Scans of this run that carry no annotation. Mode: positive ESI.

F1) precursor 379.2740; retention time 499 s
155.007:1.00,98.982:0.76,209.081:0.42,109.101:0.41,123.128:0.40,299.152:0.38,95.086:0.37,201.159:0.37,251.087:0.37,188.034:0.35,264.158:0.35,295.199:0.35,232.083:0.34,247.141:0.34,142.122:0.32,157.075:0.32,239.113:0.32,305.179:0.32

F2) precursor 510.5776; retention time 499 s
508.546:1.00,492.544:0.67,467.333:0.27,184.073:0.26,318.158:0.26,371.730:0.26,376.233:0.24,419.275:0.23,189.163:0.22,220.213:0.22,399.738:0.22,137.134:0.21,165.095:0.21,202.126:0.21,307.300:0.21,420.311:0.21,426.512:0.21,259.107:0.20

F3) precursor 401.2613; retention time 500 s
281.209:1.00,299.226:0.73,98.094:0.49,319.226:0.48,144.065:0.47,254.120:0.46,312.217:0.46,399.284:0.46,212.244:0.44,277.153:0.44,297.247:0.42,363.168:0.41,122.105:0.38,140.981:0.38,143.101:0.38,307.229:0.37,121.100:0.36,157.082:0.36

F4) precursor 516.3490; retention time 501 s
266.156:1.00,248.125:0.86,513.355:0.85,404.211:0.75,457.306:0.72,429.364:0.67,169.090:0.57,167.067:0.53,213.081:0.52,233.112:0.49,253.067:0.49,513.401:0.49,260.968:0.48,456.395:0.48,202.116:0.47,346.926:0.47,387.293:0.47,444.760:0.47

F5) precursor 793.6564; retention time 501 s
221.173:1.00,250.175:0.89,266.171:0.39,236.158:0.30,222.179:0.21,362.300:0.20,207.159:0.19,150.087:0.19,184.073:0.18,406.294:0.16,220.165:0.16,481.182:0.16,405.221:0.15,408.298:0.15,117.092:0.14,267.171:0.14,409.313:0.14,463.227:0.14

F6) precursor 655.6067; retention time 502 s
339.283:1.00,340.284:0.71,653.406:0.19,351.220:0.17,612.482:0.17,115.072:0.15,483.330:0.15,371.222:0.14,324.149:0.14,181.041:0.13,563.379:0.13,250.178:0.13,293.184:0.13,434.194:0.13,448.326:0.13,117.090:0.13,341.298:0.13,355.242:0.13

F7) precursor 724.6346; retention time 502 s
250.174:1.00,221.175:0.90,408.309:0.52,337.150:0.50,210.184:0.44,362.298:0.43,236.158:0.40,107.091:0.39,379.240:0.36,391.254:0.35,164.103:0.34,661.452:0.34,361.194:0.34,540.671:0.34,278.207:0.32,385.266:0.32,463.296:0.32,267.171:0.31

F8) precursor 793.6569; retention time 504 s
266.172:1.00,250.176:0.95,185.071:0.44,221.176:0.36,184.071:0.29,135.074:0.28,327.159:0.26,408.300:0.25,136.070:0.24,251.177:0.24,398.270:0.24,404.322:0.23,405.286:0.23,476.307:0.23,452.237:0.22,278.207:0.22,407.185:0.22,222.182:0.21

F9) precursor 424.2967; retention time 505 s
331.219:1.00,313.200:0.85,295.191:0.65,396.222:0.54,194.093:0.42,121.104:0.40,165.086:0.39,91.931:0.38,222.118:0.38,252.213:0.38,253.124:0.38,269.103:0.38,333.307:0.38,111.001:0.37,165.048:0.37,206.950:0.37,280.303:0.37,179.142:0.36

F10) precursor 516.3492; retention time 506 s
248.125:1.00,266.133:0.83,405.243:0.73,514.432:0.68,344.179:0.58,377.243:0.57,157.109:0.56,497.350:0.56,97.066:0.54,175.110:0.52,404.201:0.50,387.245:0.49,157.086:0.48,358.306:0.48,113.099:0.47,261.138:0.44,132.102:0.43,429.371:0.43

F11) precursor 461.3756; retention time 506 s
351.170:1.00,137.060:0.85,459.444:0.85,237.112:0.78,123.078:0.72,415.354:0.72,287.145:0.71,296.139:0.71,403.222:0.71,459.235:0.71,293.136:0.69,335.787:0.69,349.261:0.69,111.074:0.68,342.181:0.68,459.175:0.66,459.357:0.66,393.197:0.65

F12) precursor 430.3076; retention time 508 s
318.171:1.00,371.221:0.66,375.322:0.42,428.340:0.42,139.075:0.36,261.142:0.35,427.360:0.27,221.079:0.25,345.274:0.25,387.304:0.25,153.052:0.22,374.305:0.22,201.037:0.21,121.095:0.20,184.992:0.20,342.208:0.20,131.084:0.20,220.139:0.20

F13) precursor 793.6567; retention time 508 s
221.174:1.00,250.177:0.83,266.172:0.39,236.160:0.35,362.302:0.24,184.074:0.17,408.303:0.17,251.179:0.12,222.178:0.12,220.164:0.10,407.235:0.10,406.294:0.09,364.299:0.08,150.088:0.08,249.175:0.08,409.312:0.08,164.099:0.07,223.189:0.06

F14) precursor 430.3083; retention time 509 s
318.165:1.00,319.171:0.41,363.180:0.37,277.149:0.36,372.298:0.26,403.891:0.26,355.250:0.25,389.227:0.24,249.075:0.22,319.234:0.22,369.102:0.22,389.172:0.22,427.340:0.22,123.112:0.22,161.149:0.21,345.278:0.21,375.130:0.21,195.088:0.21

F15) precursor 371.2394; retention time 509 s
172.995:1.00,249.210:0.95,105.066:0.93,175.040:0.91,331.157:0.91,109.101:0.86,148.114:0.82,269.111:0.82,218.065:0.79,141.021:0.77,255.111:0.77,278.122:0.77,109.064:0.75,179.108:0.75,199.998:0.75,267.130:0.75,115.979:0.73,293.147:0.73

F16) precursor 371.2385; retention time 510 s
279.139:1.00,149.133:0.85,123.044:0.84,137.050:0.82,121.098:0.81,175.043:0.81,225.090:0.81,157.134:0.77,306.254:0.76,110.974:0.74,239.090:0.71,257.894:0.71,113.074:0.69,140.011:0.66,259.277:0.66,181.053:0.65,195.077:0.65,329.183:0.65

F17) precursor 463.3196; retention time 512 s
461.360:1.00,190.118:0.52,401.300:0.37,405.335:0.35,251.117:0.33,375.297:0.31,212.980:0.29,82.932:0.27,404.338:0.26,345.244:0.25,142.017:0.25,191.108:0.25,234.134:0.25,251.152:0.24,419.245:0.24,239.143:0.23,302.790:0.23,58.040:0.23

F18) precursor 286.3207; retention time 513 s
284.291:1.00,116.109:0.59,102.092:0.47,121.095:0.47,125.023:0.47,100.081:0.46,128.061:0.46,266.163:0.44,142.100:0.43,212.105:0.43,144.136:0.42,158.154:0.42,91.055:0.39,150.130:0.39,159.114:0.39,123.117:0.38,105.072:0.37,114.088:0.37

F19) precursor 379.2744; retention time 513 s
98.983:1.00,155.008:0.97,377.240:0.27,145.101:0.18,121.106:0.15,123.076:0.15,234.115:0.14,211.229:0.14,124.996:0.14,157.104:0.14,173.019:0.13,187.150:0.13,250.109:0.13,313.216:0.13,317.156:0.13,99.044:0.13,291.119:0.13,377.136:0.13

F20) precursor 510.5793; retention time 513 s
508.545:1.00,271.127:0.44,286.308:0.42,492.551:0.38,137.129:0.32,121.103:0.25,493.551:0.24,466.325:0.22,181.085:0.20,339.371:0.20,179.105:0.20,191.107:0.20,355.258:0.20,457.364:0.20,111.118:0.19,213.163:0.19,258.283:0.19,231.204:0.19

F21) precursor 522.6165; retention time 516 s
519.360:1.00,217.078:0.93,418.725:0.93,235.119:0.91,448.289:0.89,265.139:0.88,271.129:0.86,151.049:0.84,218.115:0.84,264.035:0.84,133.083:0.82,235.201:0.79,301.189:0.77,117.069:0.75,193.108:0.75,270.307:0.75,321.164:0.75,326.314:0.75

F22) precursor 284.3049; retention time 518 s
116.106:1.00,130.122:0.88,50.034:0.62,185.097:0.60,114.089:0.56,128.059:0.49,102.095:0.47,107.086:0.47,131.120:0.46,246.075:0.46,107.024:0.45,127.000:0.44,282.203:0.44,97.064:0.43,158.156:0.43,227.059:0.42,213.190:0.40,266.284:0.39

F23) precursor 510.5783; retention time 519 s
508.544:1.00,492.553:0.57,286.308:0.57,254.287:0.40,493.554:0.35,315.237:0.30,201.874:0.29,213.083:0.28,280.320:0.27,309.277:0.25,239.162:0.24,390.382:0.24,507.442:0.24,137.059:0.23,173.060:0.23,220.928:0.23,221.112:0.23,290.047:0.23

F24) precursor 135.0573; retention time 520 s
121.088:1.00,93.059:0.53,124.075:0.44,105.058:0.41,121.111:0.38,122.096:0.37,120.081:0.30,106.062:0.24,105.044:0.22

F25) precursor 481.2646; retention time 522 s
479.262:1.00,254.277:0.85,104.107:0.78,226.252:0.73,240.230:0.73,405.231:0.68,318.988:0.66,121.100:0.63,147.112:0.63,261.290:0.63,276.928:0.63,154.048:0.62,163.113:0.60,275.079:0.60,413.904:0.60,98.104:0.59,123.046:0.59,155.144:0.59

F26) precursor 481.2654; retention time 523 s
464.523:1.00,254.282:0.83,479.265:0.77,479.271:0.75,253.143:0.67,351.180:0.55,440.292:0.54,142.093:0.52,230.131:0.52,120.077:0.50,449.207:0.50,265.200:0.49,282.313:0.49,251.134:0.48,91.985:0.47,423.286:0.47,479.331:0.47,479.405:0.47

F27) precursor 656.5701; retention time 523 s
124.119:1.00,486.355:1.00,121.097:0.93,287.324:0.91,262.262:0.87,332.157:0.87,516.486:0.87,169.162:0.85,319.226:0.84,367.214:0.84,389.197:0.84,653.594:0.84,229.108:0.82,326.155:0.82,348.275:0.82,249.254:0.80,145.098:0.78,174.116:0.78

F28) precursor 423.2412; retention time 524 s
137.130:1.00,421.231:0.88,329.265:0.79,280.175:0.61,366.209:0.60,307.111:0.57,109.103:0.56,135.112:0.56,197.120:0.55,333.195:0.55,404.386:0.55,137.059:0.53,265.071:0.53,421.444:0.53,98.983:0.52,222.912:0.52,334.341:0.52,95.082:0.51

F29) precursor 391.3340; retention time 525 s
179.141:1.00,389.254:0.37,389.185:0.19,91.054:0.16,180.144:0.15,317.259:0.15,163.055:0.14,389.299:0.14,217.193:0.13,291.153:0.13,146.114:0.12,232.167:0.12,345.230:0.12,191.105:0.12,123.077:0.12,336.275:0.12,348.236:0.12,109.101:0.12

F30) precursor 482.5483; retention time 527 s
254.283:1.00,480.274:0.84,479.267:0.75,448.770:0.54,258.279:0.52,155.108:0.50,423.221:0.50,243.282:0.48,479.428:0.48,181.090:0.43,182.187:0.43,411.232:0.43,464.512:0.43,179.137:0.40,286.314:0.40,133.083:0.39,150.131:0.39,230.926:0.39

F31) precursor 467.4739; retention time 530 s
449.444:1.00,451.433:0.40,450.428:0.34,280.293:0.32,210.179:0.30,432.422:0.26,465.272:0.26,180.178:0.24,243.281:0.20,242.283:0.19,182.127:0.19,240.212:0.19,124.111:0.15,181.188:0.15,223.089:0.15,111.045:0.14,133.062:0.14,201.172:0.13

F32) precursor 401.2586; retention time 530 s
401.262:1.00,107.087:0.52,190.118:0.50,237.143:0.48,165.086:0.47,193.121:0.45,135.053:0.44,251.095:0.42,132.899:0.41,141.068:0.41,399.183:0.40,111.042:0.39,181.046:0.39,203.080:0.38,313.209:0.38,265.141:0.37,381.228:0.37,133.064:0.36

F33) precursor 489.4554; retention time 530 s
423.222:1.00,487.407:0.78,431.300:0.61,487.366:0.59,277.099:0.45,211.215:0.44,235.139:0.44,361.278:0.44,424.226:0.44,247.159:0.42,443.353:0.42,374.866:0.39,109.098:0.39,401.329:0.39,403.210:0.39,209.071:0.37,327.216:0.37,347.255:0.37

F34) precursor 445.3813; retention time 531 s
443.341:1.00,121.104:0.73,149.041:0.52,443.261:0.42,387.332:0.40,139.075:0.38,179.104:0.38,123.041:0.38,158.845:0.38,359.244:0.37,425.368:0.35,443.391:0.35,195.104:0.35,360.142:0.35,353.214:0.34,442.360:0.34,241.057:0.33,297.126:0.33

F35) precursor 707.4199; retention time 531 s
307.153:1.00,375.322:0.89,376.324:0.87,379.276:0.85,705.464:0.85,282.335:0.82,149.134:0.80,348.164:0.80,379.167:0.80,362.204:0.79,631.403:0.79,204.045:0.77,335.195:0.75,651.506:0.75,164.093:0.74,419.175:0.74,313.195:0.72,398.897:0.70

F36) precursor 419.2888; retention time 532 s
417.299:1.00,286.063:0.84,196.993:0.83,417.200:0.75,276.195:0.73,112.049:0.71,135.090:0.71,359.297:0.70,353.308:0.68,393.300:0.68,173.138:0.65,98.983:0.64,123.081:0.64,155.062:0.62,351.171:0.62,359.206:0.62,376.312:0.62,392.285:0.62

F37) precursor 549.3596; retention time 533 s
225.076:1.00,207.063:0.80,489.313:0.72,208.066:0.63,437.209:0.61,377.196:0.53,490.358:0.49,183.067:0.45,491.326:0.42,281.142:0.42,486.439:0.42,547.353:0.40,547.600:0.40,546.372:0.38,546.452:0.37,463.275:0.35,167.072:0.34,161.061:0.34

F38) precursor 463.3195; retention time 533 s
461.363:1.00,157.047:0.64,461.323:0.63,461.277:0.52,133.069:0.51,448.331:0.46,173.146:0.43,461.250:0.43,387.226:0.40,246.956:0.39,145.056:0.38,243.068:0.37,374.309:0.37,283.183:0.35,237.122:0.35,129.066:0.34,180.095:0.34,251.190:0.34

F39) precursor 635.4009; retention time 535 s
226.949:1.00,633.150:0.45,250.185:0.39,251.092:0.39,633.483:0.37,632.403:0.33,575.344:0.28,90.974:0.25,221.144:0.25,221.165:0.25,633.437:0.25,547.475:0.25,489.248:0.24,531.791:0.24,566.322:0.24,277.153:0.24,137.134:0.22,579.307:0.22

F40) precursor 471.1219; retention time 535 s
172.114:1.00,116.051:0.70,173.116:0.29,286.045:0.14,279.161:0.13,372.788:0.13,255.136:0.12,247.134:0.11,427.366:0.11,227.145:0.10,171.985:0.10,262.887:0.10,175.029:0.10,218.079:0.10,288.030:0.10,347.159:0.10,347.233:0.10,152.083:0.09

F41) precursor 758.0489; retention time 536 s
273.176:1.00,488.866:0.79,755.512:0.79,336.214:0.67,667.912:0.67,190.110:0.61,331.240:0.61,215.141:0.57,433.174:0.57,215.170:0.56,369.227:0.56,437.323:0.54,503.865:0.53,440.199:0.52,130.155:0.51,335.218:0.51,288.919:0.49,635.863:0.49

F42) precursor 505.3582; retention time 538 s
503.387:1.00,503.400:0.81,485.398:0.67,503.323:0.64,179.100:0.55,502.365:0.48,307.159:0.45,345.278:0.43,371.158:0.43,140.077:0.42,260.087:0.42,276.924:0.41,447.243:0.41,201.139:0.40,415.387:0.40,279.081:0.40,419.290:0.39,237.112:0.37

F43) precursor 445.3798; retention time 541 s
443.347:1.00,111.047:0.86,167.993:0.80,121.062:0.77,189.056:0.77,329.197:0.74,333.236:0.74,385.208:0.71,411.749:0.71,443.377:0.71,191.177:0.69,195.066:0.69,322.214:0.68,369.266:0.68,209.118:0.66,276.127:0.66,163.113:0.65,280.847:0.65

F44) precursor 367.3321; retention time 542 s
107.087:1.00,179.119:0.92,248.943:0.87,237.137:0.85,111.076:0.83,123.079:0.79,213.161:0.79,239.165:0.79,201.170:0.77,365.212:0.77,164.921:0.72,209.080:0.72,127.039:0.70,143.814:0.70,192.106:0.68,324.322:0.68,349.336:0.68,233.115:0.66

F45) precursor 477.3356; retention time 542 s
153.054:1.00,365.191:0.95,417.297:0.32,475.375:0.26,366.195:0.24,475.307:0.22,475.333:0.19,135.000:0.17,253.063:0.17,474.392:0.17,345.157:0.14,109.099:0.13,438.424:0.13,435.334:0.13,258.282:0.13,219.104:0.12,149.014:0.12,152.990:0.12

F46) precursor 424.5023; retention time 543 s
229.272:1.00,237.112:0.87,123.116:0.66,144.984:0.57,151.157:0.55,314.183:0.55,121.111:0.54,181.154:0.54,172.116:0.53,179.063:0.51,335.267:0.51,177.121:0.49,260.165:0.49,151.093:0.48,50.997:0.47,186.984:0.47,127.075:0.46,191.188:0.46

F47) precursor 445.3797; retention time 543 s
359.257:1.00,258.198:0.82,303.206:0.81,271.215:0.79,331.143:0.79,116.054:0.68,277.333:0.66,345.160:0.66,157.100:0.63,429.262:0.63,191.064:0.62,293.168:0.62,48.063:0.60,157.122:0.60,199.126:0.60,291.225:0.60,293.133:0.60,375.215:0.60

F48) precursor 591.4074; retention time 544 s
589.474:1.00,589.420:0.74,233.109:0.65,409.197:0.41,101.070:0.40,531.377:0.40,554.876:0.40,305.214:0.39,487.455:0.39,349.132:0.38,589.444:0.38,137.136:0.37,237.110:0.36,588.587:0.36,241.139:0.36,248.178:0.36,589.378:0.36,264.158:0.35

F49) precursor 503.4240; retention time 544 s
501.392:1.00,123.045:0.96,443.347:0.78,415.392:0.70,445.355:0.70,486.399:0.69,414.314:0.62,233.079:0.59,199.205:0.58,115.072:0.56,125.128:0.55,392.201:0.53,404.216:0.53,172.114:0.48,267.176:0.48,444.392:0.48,193.078:0.47,501.266:0.47

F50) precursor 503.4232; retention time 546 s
501.384:1.00,500.375:0.56,485.389:0.54,487.402:0.49,172.120:0.44,375.350:0.39,459.800:0.39,344.813:0.39,177.105:0.33,123.115:0.32,116.052:0.31,163.114:0.31,330.163:0.31,125.063:0.30,446.336:0.30,236.130:0.30,329.248:0.30,373.190:0.30

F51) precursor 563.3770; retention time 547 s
560.394:1.00,197.082:0.64,561.395:0.61,391.210:0.40,503.332:0.32,501.369:0.30,254.140:0.29,505.353:0.22,179.073:0.20,388.247:0.20,198.084:0.17,448.263:0.17,257.101:0.16,181.087:0.15,225.072:0.15,209.135:0.14,226.947:0.13,427.248:0.13

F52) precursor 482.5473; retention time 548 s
254.285:1.00,464.519:0.61,282.314:0.39,258.279:0.30,255.286:0.30,465.522:0.29,226.252:0.20,240.269:0.18,286.308:0.13,259.284:0.13,230.250:0.13,466.531:0.13,153.058:0.10,268.302:0.10,231.251:0.10,463.799:0.09,394.986:0.09,412.239:0.08

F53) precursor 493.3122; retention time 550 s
362.192:1.00,417.276:0.70,193.095:0.65,233.121:0.65,198.231:0.62,178.169:0.61,184.892:0.61,321.236:0.61,135.042:0.60,255.070:0.60,129.057:0.59,305.123:0.59,152.164:0.57,447.299:0.57,121.103:0.56,160.917:0.56,324.336:0.56,339.225:0.55

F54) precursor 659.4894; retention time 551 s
657.507:1.00,413.274:0.89,516.481:0.76,577.456:0.72,577.235:0.71,298.914:0.67,246.153:0.65,477.312:0.65,366.152:0.63,599.444:0.62,265.139:0.60,626.948:0.60,292.268:0.59,465.346:0.59,380.290:0.57,441.299:0.57,136.119:0.56,353.199:0.56

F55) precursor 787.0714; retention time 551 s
394.302:1.00,477.319:0.66,413.266:0.64,784.549:0.63,313.164:0.57,276.150:0.53,393.305:0.51,783.212:0.50,785.198:0.50,785.535:0.50,784.183:0.47,411.991:0.43,335.233:0.41,175.140:0.40,719.470:0.39,401.231:0.38,240.203:0.37,486.118:0.36

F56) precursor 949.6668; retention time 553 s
477.318:1.00,438.499:0.89,482.530:0.63,478.328:0.60,560.399:0.46,495.291:0.43,473.394:0.39,510.559:0.38,561.392:0.34,246.147:0.29,474.351:0.29,259.193:0.27,801.587:0.27,475.355:0.26,491.329:0.26,395.171:0.25,391.315:0.24,439.503:0.24

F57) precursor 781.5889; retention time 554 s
413.265:1.00,391.280:0.85,414.270:0.33,392.283:0.24,393.288:0.10,226.948:0.05,415.275:0.04,294.938:0.04,98.102:0.04,431.283:0.04,411.257:0.03,307.197:0.03,438.505:0.03,244.159:0.03,307.153:0.03,394.304:0.03,347.086:0.03,393.159:0.03

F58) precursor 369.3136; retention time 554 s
127.038:1.00,99.042:0.81,128.038:0.49,352.352:0.30,109.105:0.22,144.060:0.18,98.920:0.17,197.156:0.16,112.050:0.16,175.143:0.16,258.281:0.16,268.268:0.16,252.261:0.15,184.889:0.15,306.717:0.14,334.339:0.14,183.059:0.14,199.151:0.14

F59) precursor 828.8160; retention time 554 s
438.503:1.00,439.505:0.38,440.511:0.13,413.263:0.09,391.285:0.07,226.956:0.06,495.303:0.06,443.347:0.06,456.404:0.05,359.257:0.05,491.033:0.04,461.352:0.04,559.429:0.04,158.974:0.04,417.272:0.04,481.282:0.04,361.276:0.04,419.304:0.04

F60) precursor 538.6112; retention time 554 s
495.298:1.00,496.300:0.42,536.612:0.35,497.308:0.15,236.124:0.12,237.135:0.07,520.589:0.07,277.137:0.06,333.138:0.06,513.324:0.06,236.170:0.06,239.106:0.06,206.112:0.06,279.154:0.06,412.097:0.05,235.238:0.05,285.745:0.05,123.044:0.05

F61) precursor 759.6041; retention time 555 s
391.279:1.00,392.284:0.33,393.292:0.16,279.148:0.04,367.210:0.04,473.319:0.04,495.312:0.03,439.501:0.03,438.502:0.03,757.511:0.03,510.554:0.03

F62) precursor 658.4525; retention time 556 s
599.432:1.00,603.461:0.93,598.408:0.88,353.210:0.85,274.145:0.82,577.445:0.73,289.210:0.71,293.166:0.71,292.151:0.69,600.429:0.65,655.394:0.65,353.178:0.60,255.155:0.59,123.116:0.57,263.146:0.57,656.465:0.55,261.155:0.54,500.351:0.54

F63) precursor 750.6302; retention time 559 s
413.263:1.00,414.267:0.39,413.340:0.38,414.340:0.18,415.271:0.11,410.436:0.11,417.372:0.10,415.350:0.09,439.500:0.08,184.078:0.06,417.295:0.06,286.310:0.06,665.511:0.06,709.408:0.06,747.847:0.05,234.088:0.05,155.070:0.05,381.172:0.05

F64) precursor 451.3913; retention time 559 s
114.093:1.00,449.285:0.59,431.230:0.49,431.272:0.47,151.075:0.46,415.229:0.45,443.287:0.44,449.242:0.43,449.338:0.43,197.105:0.42,121.064:0.41,149.128:0.41,137.058:0.40,293.109:0.40,107.081:0.39,261.109:0.39,283.099:0.39,449.389:0.39

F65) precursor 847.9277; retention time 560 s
510.559:1.00,511.564:0.34,508.545:0.16,509.547:0.08,512.566:0.07,360.322:0.05,226.949:0.04,511.293:0.03,482.524:0.03,147.105:0.03

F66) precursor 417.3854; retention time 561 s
308.185:1.00,107.085:0.90,149.023:0.87,177.102:0.82,331.301:0.82,107.046:0.80,121.099:0.80,243.145:0.80,216.164:0.79,343.316:0.79,181.966:0.77,315.266:0.75,401.266:0.75,111.078:0.72,135.007:0.72,140.039:0.72,119.084:0.70,300.891:0.70

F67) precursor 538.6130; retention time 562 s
536.606:1.00,282.316:0.46,151.149:0.40,495.294:0.40,108.082:0.28,520.571:0.27,179.123:0.23,293.173:0.23,319.233:0.23,450.498:0.23,123.112:0.22,193.193:0.21,107.078:0.20,510.364:0.20,536.664:0.20,247.203:0.20,265.248:0.20,367.844:0.20

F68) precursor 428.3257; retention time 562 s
158.960:1.00,189.214:0.50,109.109:0.44,426.281:0.39,425.237:0.36,151.144:0.35,243.071:0.35,239.115:0.34,261.154:0.34,413.220:0.34,123.041:0.33,255.155:0.33,413.248:0.33,209.077:0.32,243.139:0.32,367.211:0.32,358.144:0.31,396.318:0.31

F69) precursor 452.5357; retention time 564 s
164.922:1.00,327.134:1.00,415.359:1.00,242.280:0.96,147.127:0.94,450.251:0.94,207.979:0.92,255.146:0.90,149.130:0.88,239.010:0.88,281.177:0.88,320.334:0.88,209.076:0.87,450.174:0.87,262.088:0.85,135.112:0.83,222.119:0.83,339.177:0.83

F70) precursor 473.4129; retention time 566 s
172.115:1.00,136.074:0.81,471.383:0.66,471.324:0.61,470.390:0.59,361.319:0.52,152.088:0.48,414.332:0.47,173.115:0.45,193.083:0.45,423.351:0.45,163.143:0.44,135.048:0.43,153.066:0.43,345.230:0.43,249.141:0.42,283.193:0.42,361.154:0.42

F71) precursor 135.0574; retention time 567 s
121.087:1.00,94.068:0.38,107.069:0.35,120.083:0.31,122.079:0.28,118.068:0.26

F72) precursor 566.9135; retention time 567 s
226.950:1.00,564.381:0.63,520.582:0.37,362.932:0.35,294.937:0.32,564.455:0.29,563.362:0.27,179.113:0.26,548.572:0.25,550.576:0.24,453.145:0.21,105.072:0.21,549.570:0.21,565.355:0.21,282.314:0.19,175.132:0.19,313.186:0.19,391.291:0.19

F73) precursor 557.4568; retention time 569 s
284.293:1.00,285.294:0.31,554.377:0.13,555.420:0.10,462.454:0.09,117.089:0.09,277.111:0.09,317.058:0.09,201.127:0.08,273.172:0.08,315.200:0.08,359.231:0.08,554.872:0.08,457.455:0.08,155.073:0.08,287.315:0.08,353.153:0.08,538.390:0.08

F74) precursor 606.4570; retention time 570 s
322.162:1.00,434.291:0.60,604.418:0.56,304.158:0.55,603.455:0.48,258.147:0.46,116.061:0.45,471.334:0.44,570.389:0.42,467.307:0.41,283.941:0.40,270.988:0.38,287.234:0.38,403.271:0.38,536.446:0.38,542.363:0.38,301.137:0.37,263.130:0.35

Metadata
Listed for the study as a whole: Acropora, Porites
Instrument: maXis
Study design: Coral holobionts on remote reef islands were sampled along transects across the interface with competing algae or other corals. Samples A to E run from coral, through the interaction zone, into the competitor. The study tests how self versus non-self interactions change the coral metabolome.
Sample: transect sample: B; material: coral or algae tissue disc; extract: 70% methanol; setting: Vostok island; method: maXis qTOF positive mode
Dataset: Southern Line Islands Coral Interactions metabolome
